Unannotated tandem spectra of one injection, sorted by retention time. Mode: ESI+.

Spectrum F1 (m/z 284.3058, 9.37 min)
69.0747:16 70.0707:40 81.0727:18 83.0888:33 84.0856:92 95.0895:14 97.1058:17 98.0994:36 111.1204:19 112.1150:11 238.2554:11 266.2862:100 267.2893:14

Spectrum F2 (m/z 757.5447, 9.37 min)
99.0851:36 117.0943:100 157.1252:46 175.1367:47 233.1782:46 389.2504:55 447.2911:58 505.3342:60 563.3751:49 621.4194:40 679.4585:34 698.4576:56 698.7923:30 737.5034:34

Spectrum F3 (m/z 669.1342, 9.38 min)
87.0480:48 99.0849:26 117.0944:100 133.0903:81 157.1270:44 175.1361:38 371.2445:25 389.2530:35 447.2929:59 505.3354:43 553.3165:26 611.3611:34 666.2012:30 666.4601:42

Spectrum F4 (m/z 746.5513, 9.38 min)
115.0804:10 117.0948:29 175.1361:19 313.2009:10 331.2112:11 389.2502:30 447.2938:34 505.3354:29 506.3400:10 563.3772:20 621.4193:21 679.4613:17 737.4999:17 744.8457:100

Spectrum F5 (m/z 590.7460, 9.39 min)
87.0482:39 89.0639:31 99.0854:32 117.0952:100 157.1246:42 331.2126:31 389.2510:65 447.2971:45 493.2997:35 505.3333:46 563.3740:31 587.8899:61 588.1298:65 588.3785:53

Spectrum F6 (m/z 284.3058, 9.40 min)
69.0753:23 70.0699:33 83.0901:36 84.0856:85 98.1015:31 266.2868:100

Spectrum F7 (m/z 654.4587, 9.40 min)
87.0482:68 99.0850:66 117.0963:98 133.0902:100 144.0814:62 175.1341:86 233.1778:51 393.2116:62 447.2914:83 451.2504:55 505.3311:49 563.3707:69 639.3972:50 651.4170:52

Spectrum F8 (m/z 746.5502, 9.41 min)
117.0952:27 157.1078:11 175.1363:24 233.1775:11 313.2016:13 331.2114:15 389.2523:32 447.2935:39 505.3365:31 563.3777:26 621.4190:23 679.4605:21 737.5019:11 744.8472:100

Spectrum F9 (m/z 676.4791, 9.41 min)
117.0952:96 389.2525:66 437.2343:42 447.2915:71 505.3359:76 563.3794:57 654.1018:93 654.4359:100 654.7667:48 655.1151:48 673.4354:59 673.7746:88 674.1084:64 674.4452:42

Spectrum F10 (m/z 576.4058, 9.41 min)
108.0893:49 117.0930:85 175.1377:86 331.2179:43 389.2527:51 447.2936:100 505.3408:35 507.3073:41 563.3906:47 573.4175:42

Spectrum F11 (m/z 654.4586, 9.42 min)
87.0494:92 99.0851:53 115.0786:64 117.0947:93 133.0896:58 175.1362:100 389.2490:80 393.2109:57 447.2904:75 505.3333:51 509.2959:48 563.3776:63 621.4221:56 625.3841:60

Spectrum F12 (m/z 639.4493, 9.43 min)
87.0489:25 115.0783:18 117.0956:47 133.0905:24 157.1255:25 175.1371:35 233.1792:25 447.2944:20 505.3363:20 635.9136:39 636.1692:33 637.4318:83 637.6827:100 637.9353:61

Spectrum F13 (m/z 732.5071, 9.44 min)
87.0490:34 99.0841:51 108.0894:39 115.0784:38 117.0951:77 137.1109:36 157.1256:39 175.1367:100 233.1781:39 447.2941:30 505.3377:37 678.1077:31 729.0019:37 729.4890:47

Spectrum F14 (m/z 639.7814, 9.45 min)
87.0488:35 117.0942:68 157.1269:29 175.1361:43 233.1773:32 389.2533:46 447.2968:29 465.2696:28 505.3354:50 581.3508:33 637.4322:93 637.6855:100 637.9325:72 638.1859:29

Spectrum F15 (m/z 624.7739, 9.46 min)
87.0492:3 108.0907:3 117.0948:5 157.1259:3 175.1362:4 363.2043:2 389.2583:4 447.2940:3 475.9976:2 477.9900:5 540.0063:9 558.0174:5 622.0297:100 623.0344:15

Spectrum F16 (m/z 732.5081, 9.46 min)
87.0490:38 108.0901:55 115.0797:42 117.0948:100 137.1110:36 157.1259:64 175.1370:69 233.1769:53 447.2950:40 563.3738:35 679.4603:30 728.9971:39 729.2397:40 729.4953:55

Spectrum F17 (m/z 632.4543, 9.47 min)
115.0786:41 117.0951:94 175.1374:53 363.1992:33 389.2523:66 396.2413:38 425.2652:31 447.2941:63 505.3365:46 563.3721:42 629.4109:96 629.7483:100 630.0798:65 630.4124:48

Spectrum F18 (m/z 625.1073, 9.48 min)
87.0500:3 115.0801:3 117.0952:5 157.1262:5 175.1364:5 389.2558:3 421.2410:4 447.2971:3 477.9922:3 505.3373:3 540.0058:10 558.0182:4 622.0300:100 623.0336:19

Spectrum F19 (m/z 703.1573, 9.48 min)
87.0498:60 89.0635:45 115.0794:56 117.0950:76 133.0899:100 157.1259:50 175.1379:94 177.1170:49 233.1772:46 447.2823:42 648.4434:47 700.1185:47 700.4498:58 700.7824:40

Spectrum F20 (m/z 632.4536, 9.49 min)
117.0955:73 133.0911:53 175.1360:58 363.2050:42 380.2528:55 389.2528:66 409.2706:50 447.2945:76 483.3065:46 621.4272:47 629.4086:100 629.7451:72 630.0848:55 630.4125:41

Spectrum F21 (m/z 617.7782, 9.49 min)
87.0490:29 115.0784:31 117.0950:57 175.1355:48 313.2026:23 389.2537:37 447.2953:27 461.2947:34 505.3358:25 540.0089:37 614.7361:100 615.0696:81 615.4017:67 615.7446:31

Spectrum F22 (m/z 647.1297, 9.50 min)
117.0939:59 133.0892:40 233.1794:42 389.2523:75 447.2916:56 476.2986:36 505.3341:32 563.3739:44 624.7502:62 625.0842:100 625.4167:81 644.0855:45 644.4166:46 644.7517:43

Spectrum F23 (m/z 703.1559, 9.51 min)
89.0640:56 99.0851:68 108.0892:50 115.0795:67 117.0970:82 133.0888:100 157.1269:51 175.1365:66 177.1155:61 648.7661:49 669.4052:49 681.4440:52 688.1277:43 700.4611:41

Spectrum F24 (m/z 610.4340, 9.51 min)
87.0478:47 99.0858:36 108.0906:40 115.0775:46 117.0949:100 133.0907:39 175.1359:48 389.2521:47 435.2586:46 439.2811:34 447.2953:61 493.3004:44 505.3365:42 563.3774:37

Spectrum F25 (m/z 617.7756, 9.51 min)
115.0789:41 117.0952:85 175.1353:71 233.1755:35 313.2024:59 319.1767:38 371.2454:38 389.2556:71 447.2957:71 505.3349:62 540.0034:42 614.7365:100 615.0679:62 615.4045:76

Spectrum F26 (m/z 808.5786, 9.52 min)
99.0834:34 115.0802:36 117.0949:100 157.1266:29 175.1387:31 233.1771:27 389.2527:31 447.2935:30 491.3242:25 505.3423:40 563.3734:36 621.4197:26 805.1924:36 805.5280:38

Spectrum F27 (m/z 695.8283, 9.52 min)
115.0796:21 117.0949:44 133.0904:30 175.1360:39 639.4218:30 639.7604:21 673.7820:28 692.7867:100 693.1187:87 693.4535:83 693.7868:40 693.9551:24 694.1159:33 694.2031:25

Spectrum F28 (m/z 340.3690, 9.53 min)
71.0552:6 85.1062:6 88.0802:100 184.8885:7 338.3418:6

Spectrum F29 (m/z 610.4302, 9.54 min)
87.0486:46 99.0849:47 108.0900:49 115.0812:34 117.0948:100 157.1253:58 175.1366:48 313.2017:38 331.2088:39 377.2147:45 389.2505:78 447.2952:75 505.3344:74 563.3773:51

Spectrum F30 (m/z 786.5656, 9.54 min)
115.0792:52 117.0949:100 157.1267:45 175.1360:92 186.1281:55 233.1781:44 389.2561:59 447.2922:71 505.3380:53 563.3786:49 621.4189:63 679.4604:48 732.4827:55 737.5034:42

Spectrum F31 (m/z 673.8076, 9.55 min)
89.0644:21 99.0838:30 108.0911:25 117.0952:81 133.0900:29 175.1371:48 233.1766:29 670.4553:23 670.7632:29 670.9531:23 671.0925:20 671.4374:20 671.9344:100 672.1890:97

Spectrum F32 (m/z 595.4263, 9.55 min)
99.0858:33 108.0911:39 115.0789:39 117.0957:100 133.0895:40 175.1360:50 333.1917:45 389.2555:49 391.2316:38 447.2935:51 449.2749:42 505.3384:46 507.3117:45 563.3792:34

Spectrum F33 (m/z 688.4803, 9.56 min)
87.0487:29 99.0855:33 117.0932:46 157.1251:28 175.1363:33 223.0661:28 355.0716:45 359.0306:38 447.2971:34 684.9632:91 685.2106:100 685.4629:96 685.7112:71 685.9623:37

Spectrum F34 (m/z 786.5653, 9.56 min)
115.0793:38 117.0954:99 157.1258:37 175.1367:75 186.1271:54 389.2517:59 447.2948:100 505.3365:84 563.3771:99 621.4174:72 679.4614:58 737.5013:55 766.1749:41 766.5110:79

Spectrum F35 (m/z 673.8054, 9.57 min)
87.0487:46 89.0633:35 99.0849:41 117.0949:89 133.0912:54 157.1264:43 175.1366:47 177.1165:40 233.1768:35 447.2938:36 567.3376:31 671.4434:34 671.9336:80 672.1866:100

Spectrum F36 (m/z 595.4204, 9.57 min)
87.0492:75 108.0898:58 115.0815:31 117.0944:100 157.1273:38 175.1363:48 313.2034:37 389.2550:54 391.2363:39 447.2931:84 449.2758:48 505.3339:55 507.3174:37 563.3710:31

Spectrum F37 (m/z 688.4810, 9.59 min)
87.0487:16 115.0796:18 117.0946:35 133.0899:17 175.1374:20 389.2506:17 447.2888:22 505.3338:31 621.4169:23 684.9661:57 685.2155:70 685.4661:100 685.7136:52 685.9647:27

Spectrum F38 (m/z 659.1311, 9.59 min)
87.0485:32 99.0853:41 108.0910:37 117.0954:100 133.0886:61 157.1245:46 175.1351:68 197.1195:26 389.2531:29 407.2300:25 447.2943:38 449.2727:30 505.3322:31 581.3533:28

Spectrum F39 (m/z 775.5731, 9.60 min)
117.0944:66 157.1075:35 157.1252:53 175.1369:78 233.1787:42 331.2124:35 389.2530:91 447.2950:100 505.3365:97 506.3402:38 563.3771:67 621.4180:67 679.4591:57 737.5029:51

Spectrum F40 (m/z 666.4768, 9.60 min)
117.0948:55 133.0887:25 175.1360:38 233.1779:28 359.0278:23 389.2532:34 447.2923:34 505.3297:28 621.4166:22 644.0990:26 663.4318:99 663.7689:100 664.1019:49 664.4403:26

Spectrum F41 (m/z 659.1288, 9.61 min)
87.0476:60 115.0786:49 117.0942:100 133.0906:43 157.1260:48 175.1367:66 331.2119:39 389.2522:58 407.2229:37 447.2914:47 505.3336:41 523.3121:43 563.3781:40 639.4016:36

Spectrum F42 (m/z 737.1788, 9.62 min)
99.0855:37 115.0796:54 117.0952:100 133.0896:46 157.1257:45 175.1342:50 177.1179:32 389.2539:36 438.2887:38 467.3091:41 563.3762:32 682.7807:35 696.2189:38 735.4880:55

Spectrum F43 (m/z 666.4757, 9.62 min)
117.0943:77 157.1252:54 175.1367:68 349.1862:50 389.2422:80 447.2905:64 505.3344:85 563.3720:53 644.0939:48 644.4310:44 663.4296:100 663.7629:83 664.0963:68 664.4340:67

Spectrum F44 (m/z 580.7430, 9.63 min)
87.0481:66 89.0656:48 108.0908:78 115.0802:55 117.0952:54 166.1319:42 331.2135:56 347.2044:57 371.2441:55 389.2538:79 405.2487:62 447.2963:100 505.3406:60 563.3823:60

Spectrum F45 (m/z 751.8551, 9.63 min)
87.0482:45 99.0843:41 108.0903:58 115.0796:35 117.0948:84 137.1112:34 157.1251:54 175.1367:100 233.1776:45 389.2535:35 447.2917:51 563.3803:39 679.4589:49 737.4988:41

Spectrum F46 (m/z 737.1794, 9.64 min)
87.0487:37 89.0647:39 99.0854:51 117.0957:100 157.1245:37 175.1371:71 233.1767:52 409.2661:39 505.3268:40 682.7804:49 683.1124:43 696.2237:53 696.4730:48 735.5044:54

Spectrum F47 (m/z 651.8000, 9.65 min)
117.0957:48 175.1373:39 363.2022:26 389.2527:27 447.2954:43 648.4385:77 648.6895:100 648.7581:44 648.9396:73 649.0901:40 649.1943:25 649.4247:56 649.9233:45 650.1749:48

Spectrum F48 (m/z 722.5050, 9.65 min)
87.0487:68 99.0835:54 115.0798:93 117.0947:100 133.0888:95 157.1253:55 175.1372:89 177.1166:68 391.2278:46 463.2889:42 668.1013:41 668.4427:54 719.4601:82 720.9924:70

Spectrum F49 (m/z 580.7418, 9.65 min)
87.0495:47 115.0789:41 117.0947:100 157.1276:52 175.1339:38 447.3014:66 505.3396:55 563.3828:57 577.3395:39

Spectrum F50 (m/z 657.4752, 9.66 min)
117.0951:37 175.1371:33 389.2563:45 447.2951:29 483.3080:16 505.3340:23 563.3743:25 621.4165:21 639.3934:16 653.4120:18 653.7664:37 654.1003:100 654.4297:84 654.7597:35

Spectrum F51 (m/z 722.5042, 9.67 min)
87.0487:52 89.0645:61 99.0845:48 115.0792:55 117.0947:100 133.0903:80 175.1355:81 177.1178:51 668.1042:68 668.4391:49 707.4725:42 709.4756:43 719.4681:69 719.8030:44

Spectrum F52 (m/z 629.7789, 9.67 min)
87.0483:18 108.0901:25 117.0952:31 157.1257:17 175.1364:24 447.2913:19 493.2993:14 505.3335:15 626.4252:26 626.6716:36 626.9253:28 627.4233:19 627.9088:73 628.1605:100

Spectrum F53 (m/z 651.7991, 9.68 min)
117.0943:33 175.1369:28 389.2512:38 447.2943:32 505.3352:24 629.4208:30 629.7534:35 648.4367:57 648.6877:100 648.7613:31 648.9417:67 649.1910:37 649.4359:31 649.9227:28

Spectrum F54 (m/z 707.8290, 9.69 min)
89.0644:53 115.0791:57 117.0958:92 133.0901:100 157.1280:72 175.1370:62 177.1151:40 461.2880:38 477.3064:36 505.3427:38 653.4255:41 704.7911:52 705.1201:43 705.4598:37

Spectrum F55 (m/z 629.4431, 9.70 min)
99.0845:41 117.0949:69 157.1260:42 175.1355:42 389.2506:56 447.2958:61 493.2979:39 505.3361:42 563.3787:36 621.4174:41 626.4261:46 626.6750:85 626.9278:52 627.9100:100

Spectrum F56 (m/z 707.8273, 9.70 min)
87.0490:45 89.0651:30 99.0844:40 117.0945:100 133.0888:55 157.1249:58 175.1379:46 233.1785:43 389.2496:45 393.2145:31 410.2585:36 435.2533:30 704.7851:29 705.4639:32

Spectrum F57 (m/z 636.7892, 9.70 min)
117.0945:100 151.0883:42 175.1356:54 319.1749:38 331.2107:38 389.2509:70 409.2661:40 432.2707:39 447.2954:70 461.2942:41 490.3096:38 505.3339:49 634.0829:47 634.4192:39

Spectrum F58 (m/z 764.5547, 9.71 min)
99.0847:19 108.0911:25 117.0951:32 175.1360:36 409.2671:27 679.4601:22 707.4720:97 707.8089:100 708.1365:62 708.4795:20 760.8304:30 761.1674:67 761.4997:48 761.8335:27

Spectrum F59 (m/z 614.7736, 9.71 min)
87.0484:47 99.0853:45 108.0902:63 115.0798:38 117.0940:64 157.1269:72 175.1367:100 233.1769:42 389.2505:49 447.2929:60 449.2753:49 505.3326:56 507.3139:37 563.3765:35

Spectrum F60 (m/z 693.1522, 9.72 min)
87.0481:38 99.0848:61 108.0901:42 117.0943:100 133.0895:72 157.1269:42 175.1345:61 377.2143:43 389.2526:40 419.2626:34 690.1152:50 690.4440:49 690.9796:35 691.4850:65

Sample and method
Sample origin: Mus musculus
Acquired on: impact
Infection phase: post
Material: feces
Health: Chagas disease (infected)
Latitude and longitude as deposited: 32.84 N, 117.26 W
Method: LC-MS C18 positive ESI, maXis Impact
Extract: 50% methanol
Time: day 3 post-infection
Treatment: Trypanosoma cruzi infection (CL+Luc)
Accession: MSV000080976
